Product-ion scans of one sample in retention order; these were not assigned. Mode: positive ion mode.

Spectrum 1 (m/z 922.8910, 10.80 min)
ProductMz rel. int.
 551.5085         2
 603.5343        25
 604.5311         3
 622.6085         4
 623.6122        49
 840.7540         2
 922.8934       100

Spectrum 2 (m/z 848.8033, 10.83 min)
ProductMz rel. int.
 549.5226        93
 551.5323         5
 563.5361        29
 575.5369        57
 577.5227        28
 589.5424        16
 603.5316         8
 831.7740        19
 848.7972       100

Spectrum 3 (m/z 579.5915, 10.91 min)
ProductMz rel. int.
 301.1415       100
 579.5933        86

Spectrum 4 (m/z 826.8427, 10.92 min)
ProductMz rel. int.
 537.5209        58
 538.5306         8
 551.5037        15
 552.5087        47
 553.5153        27
 553.5781       100
 567.5551        16
 809.8198        18

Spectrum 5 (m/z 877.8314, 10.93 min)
ProductMz rel. int.
  59.0629         5
 577.5192        18
 578.5244        32
 578.5870        11
 589.5565         7
 592.5720         2
 603.5347         9
 604.5378        18
 860.8274         4
 877.8215       100

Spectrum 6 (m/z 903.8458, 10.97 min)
ProductMz rel. int.
  59.0628         4
 603.5321        15
 604.5392        28
 886.8100         2
 887.3823         1
 903.8369       100

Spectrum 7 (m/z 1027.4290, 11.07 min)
ProductMz rel. int.
 633.9299        12
 634.9324        97
 635.9410        10
 760.0224        11
1027.4294       100

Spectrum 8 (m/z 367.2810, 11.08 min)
ProductMz rel. int.
  88.1130       100
  89.1163        35

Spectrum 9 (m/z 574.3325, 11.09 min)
ProductMz rel. int.
 149.0228        65
 205.0856        50
 279.1592       100
 574.3347         3

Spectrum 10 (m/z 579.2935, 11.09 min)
ProductMz rel. int.
 301.1415       100
 579.2950        16

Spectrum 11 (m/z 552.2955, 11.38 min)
ProductMz rel. int.
  59.0624        18
 264.2731        31
 428.9768        13
 476.2346       100
 492.2144        14
 492.2475        25
 494.2421        45
 494.2666        36
 516.5006        19
 517.3592        15
 534.5125        48
 534.5339        34
 535.5127        13
 535.5568        19

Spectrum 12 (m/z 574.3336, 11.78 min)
ProductMz rel. int.
 149.0229        52
 205.0855        41
 279.1592       100
 296.1837         4
 574.3381         6

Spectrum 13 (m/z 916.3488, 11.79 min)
ProductMz rel. int.
 610.8644         3
 611.8765        35
 612.8857        35
 613.8863        13
 821.4725         3
 829.7281         3
 830.7376         9
 831.7335        67
 856.7435        19
 858.7700         3
 899.9603         4
 916.3417       100

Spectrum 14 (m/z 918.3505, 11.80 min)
ProductMz rel. int.
 612.8896         6
 613.8929        63
 614.8933         6
 901.9415         6
 918.3539       100

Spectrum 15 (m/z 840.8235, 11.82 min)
ProductMz rel. int.
 551.5041        34
 552.5092         5
 553.5104         2
 566.5366         6
 567.5565        68
 655.5650         4
 840.8235       100

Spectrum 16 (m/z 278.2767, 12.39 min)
ProductMz rel. int.
  98.9753         8
 121.0284         4
 149.0229       100
 158.0117        18
 205.0855        18

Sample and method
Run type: pooled QC
Method: QTOF positive mode
Project: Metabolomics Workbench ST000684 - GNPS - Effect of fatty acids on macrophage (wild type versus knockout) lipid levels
